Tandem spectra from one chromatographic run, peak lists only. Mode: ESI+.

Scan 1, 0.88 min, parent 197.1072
# peak_mz	Int. (%)
154.0469	100
124.0827	52
70.0264	50
98.0271	37
169.1096	35
197.1071	34
153.0405	22
132.9300	19
141.1117	18
100.0422	17
72.0427	14
150.9432	11
155.0529	10
195.0908	9

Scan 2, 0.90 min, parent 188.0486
# peak_mz	Int. (%)
118.0349	100
143.0458	70
115.0231	35
146.0337	34
142.0376	28
117.0274	21
91.0192	21
144.0537	21
116.0300	12
170.0364	10
98.9409	6
128.0217	5
119.0371	4
130.9717	3

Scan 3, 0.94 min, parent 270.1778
# peak_mz	Int. (%)
211.1242	100
183.1264	62
130.9736	21
98.0258	15
148.9861	13
270.1759	12
166.0978	11
138.1004	10
141.0750	9
184.1291	7
113.0762	7
176.9841	6
212.1279	6
86.0611	5

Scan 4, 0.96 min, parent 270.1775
# peak_mz	Int. (%)
211.1242	100
183.1269	71
130.9729	28
98.0266	23
148.9863	16
141.0752	14
166.0988	13
138.0994	11
270.1759	11
212.1270	11
176.9843	10
113.0762	9
86.0606	9
253.1488	8

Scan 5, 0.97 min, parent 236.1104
# peak_mz	Int. (%)
119.0426	100
190.1006	58
172.0877	25
120.0497	17
118.0344	17
103.0217	11
164.9595	7
157.0621	7
131.0569	7
110.0393	6
91.0190	5
107.0170	5
148.9848	4
130.9734	4

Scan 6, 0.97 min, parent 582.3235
# peak_mz	Int. (%)
129.0734	100
215.1198	55
582.3240	52
240.1168	22
84.0441	11
130.0755	10
465.2415	9
351.1578	8
343.2227	7
240.0810	6
216.1221	6
368.1877	5
129.0361	5
212.0838	4

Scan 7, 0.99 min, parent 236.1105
# peak_mz	Int. (%)
119.0427	100
190.1008	56
172.0882	24
120.0495	21
118.0348	18
103.0210	12
91.0196	11
157.0642	10
110.0400	8
146.9486	5
130.9718	5
164.9597	4
107.0160	4
131.0566	4

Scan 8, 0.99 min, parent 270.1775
# peak_mz	Int. (%)
211.1234	100
183.1265	71
130.9729	30
98.0265	24
148.9863	17
176.9827	14
212.1270	14
166.0983	14
270.1767	14
141.0755	13
184.1288	11
138.0988	9
113.0773	6
253.1486	6

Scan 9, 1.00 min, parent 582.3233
# peak_mz	Int. (%)
129.0735	100
582.3249	57
215.1192	44
240.1170	26
130.0762	14
465.2384	13
216.1232	11
351.1555	11
84.0450	10
343.2266	6
368.1844	5
240.0802	5
129.0382	5
466.2435	4

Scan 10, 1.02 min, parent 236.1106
# peak_mz	Int. (%)
119.0425	100
190.1008	55
120.0501	40
172.0884	23
118.0345	19
103.0206	15
91.0198	13
157.0640	9
107.0175	8
130.9726	7
148.9859	6
156.0528	4
131.0547	4
79.0173	4

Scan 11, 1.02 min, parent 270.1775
# peak_mz	Int. (%)
211.1247	100
183.1272	77
130.9729	39
148.9860	22
98.0270	21
270.1783	12
212.1271	12
166.0981	11
138.1004	9
176.9825	8
110.0358	7
141.0759	6
184.1327	6
166.9977	6

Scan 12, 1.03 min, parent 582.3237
# peak_mz	Int. (%)
129.0730	100
215.1194	45
582.3234	37
240.1181	14
368.1833	8
343.2223	8
84.0449	7
558.0160	6
465.2410	6
216.1255	6
351.1580	5
129.0369	5
130.0766	5
240.0856	4

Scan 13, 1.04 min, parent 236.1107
# peak_mz	Int. (%)
119.0425	100
190.1004	50
120.0494	33
172.0884	24
103.0216	15
118.0351	14
91.0194	12
157.0625	10
105.0372	7
144.0526	7
164.9601	6
110.0398	6
130.9727	5
156.0568	4

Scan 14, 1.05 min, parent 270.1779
# peak_mz	Int. (%)
211.1241	100
183.1267	90
130.9727	47
148.9847	27
270.1751	19
98.0258	18
166.0983	16
141.0743	16
166.9975	13
176.9850	13
113.0744	10
138.1011	10
98.9419	9
110.0353	9

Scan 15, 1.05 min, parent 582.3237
# peak_mz	Int. (%)
129.0734	100
582.3245	54
215.1196	47
240.1176	24
130.0754	15
84.0439	11
351.1576	9
216.1234	8
343.2254	8
536.3088	5
465.2470	5
129.0362	5
368.1790	4
483.2482	4

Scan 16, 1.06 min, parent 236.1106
# peak_mz	Int. (%)
119.0424	100
190.1008	48
120.0494	31
118.0345	24
103.0215	15
172.0887	14
91.0198	10
157.0634	8
105.0387	7
107.0168	5
121.0533	5
130.0359	4
130.9721	4
110.0382	4

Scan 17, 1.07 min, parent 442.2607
# peak_mz	Int. (%)
230.0947	100
244.1124	72
147.0503	36
173.1041	30
213.0675	18
231.0974	16
70.0266	14
130.0208	14
86.0614	13
133.0338	13
227.0837	7
188.0472	7
245.1151	6
185.1428	6

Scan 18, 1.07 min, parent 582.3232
# peak_mz	Int. (%)
129.0733	100
582.3221	58
215.1199	42
240.1179	15
130.0767	12
343.2223	12
351.1573	11
84.0448	9
216.1236	8
368.1862	8
558.0211	6
226.1374	5
465.2350	5
240.0845	5

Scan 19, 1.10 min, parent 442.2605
# peak_mz	Int. (%)
230.0957	100
244.1122	72
213.0674	29
147.0499	28
173.1038	19
70.0261	17
86.0605	14
130.0208	14
227.0853	10
133.0323	10
231.0989	9
245.1151	9
185.1433	7
197.1076	4

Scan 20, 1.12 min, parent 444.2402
# peak_mz	Int. (%)
230.0956	100
244.1117	86
147.0499	47
213.0684	26
173.1060	25
86.0604	20
133.0334	18
70.0270	17
185.1424	15
227.0846	11
130.0215	10
231.0996	8
245.1150	7
169.1108	6

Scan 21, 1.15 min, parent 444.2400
# peak_mz	Int. (%)
244.1129	100
230.0954	83
147.0493	60
173.1057	30
86.0609	20
70.0270	19
213.0697	17
130.0206	17
227.0851	15
245.1145	13
185.1434	11
314.0671	8
332.0794	7
169.1094	7

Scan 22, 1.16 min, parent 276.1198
# peak_mz	Int. (%)
120.0506	100
231.0942	20
84.0084	17
186.0690	10
103.0207	6
121.0538	5
130.9730	4
191.0639	4
91.0200	4
259.0907	4
205.0802	3
259.1257	3
187.0729	3
147.0654	3

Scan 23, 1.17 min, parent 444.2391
# peak_mz	Int. (%)
244.1120	100
230.0956	59
147.0495	55
173.1046	31
70.0261	26
213.0684	25
86.0606	19
130.0218	18
245.1176	14
227.0853	14
231.0961	12
133.0334	10
185.1434	9
332.0823	6

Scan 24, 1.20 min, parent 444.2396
# peak_mz	Int. (%)
244.1121	100
147.0496	59
230.0952	45
173.1047	25
70.0268	24
227.0860	20
86.0606	18
130.0211	17
245.1143	15
213.0686	10
231.0968	8
133.0318	7
332.0798	7
148.0536	6

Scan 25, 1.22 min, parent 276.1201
# peak_mz	Int. (%)
120.0505	100
231.0952	17
84.0084	15
186.0700	11
98.9422	8
121.0544	8
91.0201	7
259.0889	5
218.0878	4
130.9748	4
175.0634	4
148.9855	4
233.1169	3
105.0390	3

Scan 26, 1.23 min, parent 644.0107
# peak_mz	Int. (%)
644.0105	100
583.3216	18
622.0252	10
584.3243	10
642.3107	6
316.1024	5

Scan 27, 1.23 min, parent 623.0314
# peak_mz	Int. (%)
540.0040	100
623.0317	89
477.9850	37
558.0159	28
455.9824	22
475.9898	22
393.9633	21
413.9705	14
415.9658	12
331.9432	12
541.0054	9
351.9513	9
457.9780	7
289.9301	6

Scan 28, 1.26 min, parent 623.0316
# peak_mz	Int. (%)
540.0029	100
623.0308	89
477.9851	37
558.0146	31
393.9626	21
475.9897	21
455.9832	20
415.9657	12
413.9703	12
331.9429	11
541.0042	10
351.9492	8
289.9301	7
457.9758	6

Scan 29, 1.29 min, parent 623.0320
# peak_mz	Int. (%)
540.0042	100
623.0326	89
477.9850	36
558.0153	33
475.9897	23
393.9629	21
455.9828	17
413.9702	13
415.9662	13
331.9433	10
351.9493	9
541.0064	7
457.9798	6
289.9296	6

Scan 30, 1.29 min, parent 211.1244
# peak_mz	Int. (%)
211.1248	100
154.0481	76
70.0259	53
138.0994	52
98.0263	49
114.0601	37
183.1262	33
134.9948	31
86.0612	24
122.9940	22
104.9784	16
155.1309	15
153.0389	12
155.0533	10

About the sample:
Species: Staphylococcus sp.
Acquired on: impact HD
Extract: SPE HLB, 100% MeOH elution
Material: culture extract of skin isolate
Setting: human skin isolate
Medium: TSB
Data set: Human Skin Microbiome Isolates
